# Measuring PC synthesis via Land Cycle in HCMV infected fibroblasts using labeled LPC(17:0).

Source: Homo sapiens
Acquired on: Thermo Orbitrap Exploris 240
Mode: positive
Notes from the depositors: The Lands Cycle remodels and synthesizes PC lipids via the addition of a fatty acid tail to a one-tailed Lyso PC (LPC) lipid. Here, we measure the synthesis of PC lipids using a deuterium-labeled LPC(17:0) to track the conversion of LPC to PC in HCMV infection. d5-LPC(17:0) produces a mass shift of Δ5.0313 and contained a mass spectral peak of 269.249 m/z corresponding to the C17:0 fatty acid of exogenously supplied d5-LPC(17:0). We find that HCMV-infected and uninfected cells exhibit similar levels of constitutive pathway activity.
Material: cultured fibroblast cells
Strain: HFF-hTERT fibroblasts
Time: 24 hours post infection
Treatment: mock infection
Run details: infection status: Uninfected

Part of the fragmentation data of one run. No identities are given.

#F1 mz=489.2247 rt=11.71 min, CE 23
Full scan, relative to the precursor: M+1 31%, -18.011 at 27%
57.9372 / 1
117.0383 / 1
118.1609 / 1
161.1478 / 1
202.0890 / 2
246.9366 / 1
377.1865 / 2
418.9959 / 2
432.4745 / 1
433.2509 / 3
439.4496 / 1
442.7631 / 1
489.2254 / 100

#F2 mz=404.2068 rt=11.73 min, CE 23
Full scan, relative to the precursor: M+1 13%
73.3423 / 82
85.2420 / 79
86.6037 / 81
92.7520 / 86
188.9434 / 88
276.1728 / 100
330.7794 / 88

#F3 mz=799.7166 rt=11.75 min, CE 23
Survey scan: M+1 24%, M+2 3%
102.1278 / 100
103.1312 / 20
184.0735 / 17
208.2126 / 11
247.8567 / 9
391.4384 / 10
524.4765 / 33
525.4777 / 41
526.4818 / 42
552.5097 / 17
553.5087 / 37
554.5131 / 21
614.0062 / 9
633.9093 / 10

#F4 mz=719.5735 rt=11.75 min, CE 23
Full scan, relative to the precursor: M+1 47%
351.2294 / 13
719.5731 / 100

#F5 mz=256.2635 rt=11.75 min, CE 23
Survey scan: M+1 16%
256.2632 / 100

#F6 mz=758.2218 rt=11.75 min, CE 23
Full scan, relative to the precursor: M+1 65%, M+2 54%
149.0452 / 11
167.0556 / 9
184.0733 / 37
221.0852 / 17
225.0430 / 14
239.0952 / 17
281.0509 / 39
294.7114 / 4
295.1039 / 7
299.0615 / 100
299.0816 / 6
341.0186 / 11
355.0698 / 47
359.0286 / 38
369.1218 / 4
415.0371 / 41
429.0884 / 77
455.3308 / 4
503.1066 / 66
758.2194 / 9

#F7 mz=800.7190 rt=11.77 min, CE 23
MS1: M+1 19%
91.0948 / 11
102.1276 / 100
103.1312 / 24
179.8380 / 12
184.0733 / 16
253.1951 / 11
272.7777 / 13
386.8476 / 11
628.1470 / 12

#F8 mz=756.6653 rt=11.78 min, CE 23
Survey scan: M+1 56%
94.9587 / 62
150.8471 / 71
159.1825 / 68
184.0734 / 100

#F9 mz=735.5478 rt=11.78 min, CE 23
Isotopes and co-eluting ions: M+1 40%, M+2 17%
93.0163 / 28
142.9957 / 28
160.9527 / 26
184.0737 / 100
202.0888 / 43
208.7987 / 24
268.2356 / 23
309.1060 / 24
487.4998 / 25

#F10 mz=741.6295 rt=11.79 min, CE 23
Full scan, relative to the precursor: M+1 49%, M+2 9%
357.9548 / 100
360.3698 / 96
482.1801 / 100

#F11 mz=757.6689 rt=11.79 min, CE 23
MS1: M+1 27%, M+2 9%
83.0585 / 5
93.0520 / 5
118.8703 / 5
149.0448 / 12
155.9253 / 6
164.1486 / 5
167.0555 / 9
184.0736 / 16
212.8621 / 5
221.0850 / 17
225.0430 / 13
239.0952 / 25
281.0508 / 32
294.2536 / 5
295.1039 / 13
299.0617 / 100
341.0205 / 8
355.0702 / 46
359.0286 / 38
385.9811 / 5
415.0359 / 44
429.0887 / 73
503.1073 / 61
563.0735 / 7

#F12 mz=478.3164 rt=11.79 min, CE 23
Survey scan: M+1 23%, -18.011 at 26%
56.9990 / 94
78.1135 / 89
104.0281 / 86
152.8586 / 99
332.3979 / 97
432.0713 / 100
437.7977 / 94

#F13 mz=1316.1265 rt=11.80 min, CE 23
169.8506 / 10
185.9599 / 10
254.1826 / 9
354.0545 / 9
549.3075 / 9
719.5726 / 69
720.5775 / 100
862.4926 / 9

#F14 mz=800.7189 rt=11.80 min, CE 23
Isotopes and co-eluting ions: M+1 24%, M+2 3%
102.1277 / 53
105.1021 / 26
356.8480 / 30
523.4723 / 37
535.5203 / 32
545.4556 / 100
557.7998 / 30
573.4839 / 43

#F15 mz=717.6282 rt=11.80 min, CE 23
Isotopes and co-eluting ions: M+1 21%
87.0217 / 55
90.1054 / 55
135.8698 / 53
150.0032 / 54
202.0891 / 100
211.0305 / 57
230.9881 / 54
258.0890 / 52
263.8541 / 54
492.7892 / 51
657.7546 / 56

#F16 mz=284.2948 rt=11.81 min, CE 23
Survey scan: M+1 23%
284.2947 / 100

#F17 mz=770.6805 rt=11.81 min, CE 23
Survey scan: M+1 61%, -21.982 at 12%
133.0571 / 15
202.0891 / 33
382.3669 / 17
417.8467 / 19
483.2440 / 16
770.6788 / 100

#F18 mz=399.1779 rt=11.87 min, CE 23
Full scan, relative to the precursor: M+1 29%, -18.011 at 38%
116.1070 / 1
134.1174 / 1
380.3513 / 1
381.3561 / 1
399.1776 / 100

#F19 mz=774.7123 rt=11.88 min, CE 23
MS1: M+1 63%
99.9860 / 24
102.1278 / 100
111.9265 / 26
158.1232 / 23
184.0733 / 58
202.0659 / 35
284.9134 / 23
390.2787 / 23
403.7672 / 23
673.2679 / 24

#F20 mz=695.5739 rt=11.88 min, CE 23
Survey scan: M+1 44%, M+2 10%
327.2293 / 13
695.5730 / 100

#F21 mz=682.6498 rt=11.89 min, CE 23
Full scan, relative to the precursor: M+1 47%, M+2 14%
202.0658 / 100
262.0234 / 79
378.0776 / 74
563.4190 / 86
586.3643 / 100
605.7521 / 84

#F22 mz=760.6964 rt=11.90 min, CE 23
80.0235 / 3
149.0451 / 6
167.0563 / 5
184.0734 / 100
217.8159 / 2
221.0846 / 3
281.0516 / 7
282.0535 / 4
283.0492 / 4
295.1027 / 3
299.0615 / 22
300.0626 / 16
301.0600 / 9
312.8557 / 2
330.2376 / 3
341.0190 / 4
355.0705 / 6
356.0711 / 4
357.0687 / 7
359.0287 / 7
360.0301 / 5
361.0266 / 6
415.0366 / 7
416.0378 / 6
417.0349 / 9
429.0887 / 6
430.0912 / 10
431.0850 / 11
432.0876 / 4
457.4768 / 3
503.1094 / 3
504.1085 / 7
505.1037 / 13
506.1068 / 5
708.2994 / 2
716.8807 / 3

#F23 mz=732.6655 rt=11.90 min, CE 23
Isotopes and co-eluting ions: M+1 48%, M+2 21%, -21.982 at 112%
107.9663 / 8
147.8825 / 6
184.0732 / 100
187.8136 / 6
267.7957 / 6
317.3256 / 6
615.6034 / 7

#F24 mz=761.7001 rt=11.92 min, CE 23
83.9734 / 6
136.9390 / 6
176.0696 / 7
178.9057 / 9
184.0732 / 100
202.0889 / 12
225.0442 / 8
239.0943 / 9
277.2408 / 7
281.0515 / 7
282.0527 / 9
283.0516 / 6
299.0629 / 14
300.0622 / 12
301.0601 / 12
302.0599 / 10
357.0680 / 8
363.3495 / 7
385.1851 / 8
417.0375 / 9
431.0873 / 16
432.0866 / 10
492.0025 / 6
495.8962 / 6
505.1067 / 16
506.1056 / 12
577.5190 / 11

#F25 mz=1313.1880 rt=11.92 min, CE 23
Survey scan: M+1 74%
141.1594 / 56
148.0070 / 55
202.0890 / 100
203.0361 / 57
204.8428 / 58
378.9434 / 63
445.4606 / 60
560.3623 / 62
638.6797 / 70

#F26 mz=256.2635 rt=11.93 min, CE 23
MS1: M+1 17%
256.2632 / 100

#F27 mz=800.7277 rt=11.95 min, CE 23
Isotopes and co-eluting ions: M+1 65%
83.9038 / 7
102.1276 / 100
106.8687 / 7
600.1240 / 8

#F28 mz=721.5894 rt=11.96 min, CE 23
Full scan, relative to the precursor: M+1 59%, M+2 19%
353.2452 / 12
721.5889 / 100

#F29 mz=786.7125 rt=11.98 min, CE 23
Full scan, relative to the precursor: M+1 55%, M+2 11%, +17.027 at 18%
88.1121 / 12
147.0932 / 5
184.0733 / 100
198.1120 / 6
199.0642 / 6
385.3711 / 7

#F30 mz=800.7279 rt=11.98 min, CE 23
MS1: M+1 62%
102.1279 / 100
123.1565 / 25
202.0889 / 49
456.0968 / 26
716.3563 / 28
759.3741 / 24

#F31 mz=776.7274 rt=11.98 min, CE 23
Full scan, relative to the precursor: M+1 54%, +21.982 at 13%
102.1279 / 64
245.7470 / 51
318.9597 / 55
458.8725 / 51
529.8907 / 48
557.1966 / 52
591.5339 / 100

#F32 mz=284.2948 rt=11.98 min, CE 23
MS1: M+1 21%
284.2946 / 100

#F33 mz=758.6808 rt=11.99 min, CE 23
94.0393 / 3
95.8658 / 3
149.0448 / 14
157.8338 / 3
167.0557 / 11
184.0734 / 24
221.0840 / 17
225.0436 / 12
233.2219 / 3
239.0947 / 21
281.0509 / 41
282.0526 / 7
295.1035 / 8
299.0616 / 100
300.0623 / 21
341.0182 / 9
342.0155 / 4
355.0699 / 43
356.0709 / 9
359.0285 / 35
360.0295 / 9
369.1220 / 5
381.8961 / 3
415.0367 / 38
416.0380 / 11
429.0886 / 55
430.0891 / 19
492.0479 / 3
503.1070 / 48
504.1079 / 23
570.8831 / 3
731.8167 / 3

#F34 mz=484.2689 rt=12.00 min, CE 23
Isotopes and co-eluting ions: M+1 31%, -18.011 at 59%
89.0596 / 17
133.0864 / 9
243.2432 / 7
286.1893 / 8
399.1781 / 24
467.3580 / 17
480.7786 / 8
484.2753 / 100

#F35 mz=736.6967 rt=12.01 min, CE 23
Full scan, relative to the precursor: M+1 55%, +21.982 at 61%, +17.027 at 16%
106.0327 / 96
115.9876 / 80
184.0734 / 100
189.1609 / 71
286.8378 / 79
287.1873 / 90
357.6899 / 70
445.7012 / 86

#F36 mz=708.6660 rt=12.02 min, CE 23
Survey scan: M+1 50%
97.0373 / 49
128.8260 / 62
169.0807 / 50
202.0658 / 100
353.2384 / 44
551.5792 / 48

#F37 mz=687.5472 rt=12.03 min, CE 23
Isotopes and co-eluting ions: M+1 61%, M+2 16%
104.0995 / 13
115.0007 / 16
127.9076 / 15
355.0709 / 18
356.0711 / 32
356.7541 / 20
357.0679 / 44
358.0684 / 38
359.0311 / 24
360.0283 / 20
361.0265 / 38
362.0275 / 28
429.0889 / 41
430.0885 / 47
431.0863 / 71
432.0879 / 100
433.0850 / 33
635.9575 / 17
686.0449 / 16

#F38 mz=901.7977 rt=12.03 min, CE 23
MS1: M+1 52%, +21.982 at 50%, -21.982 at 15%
179.0903 / 4
183.0244 / 4
305.7719 / 4
577.5141 / 5
578.5214 / 8
580.5275 / 6
599.5037 / 8
600.5040 / 7
601.5178 / 51
602.5214 / 100
603.5319 / 34
604.5367 / 48
621.4840 / 5
710.6722 / 5
856.0345 / 3

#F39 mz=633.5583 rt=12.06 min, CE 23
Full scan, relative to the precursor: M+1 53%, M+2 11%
125.8713 / 3
249.0809 / 4
265.2139 / 30
278.1810 / 3
302.0035 / 3
358.0482 / 3
369.3519 / 5
558.5291 / 3
578.4897 / 4
633.5577 / 100

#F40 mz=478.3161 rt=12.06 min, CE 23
119.1540 / 85
164.8132 / 75
227.1725 / 79
428.2366 / 100
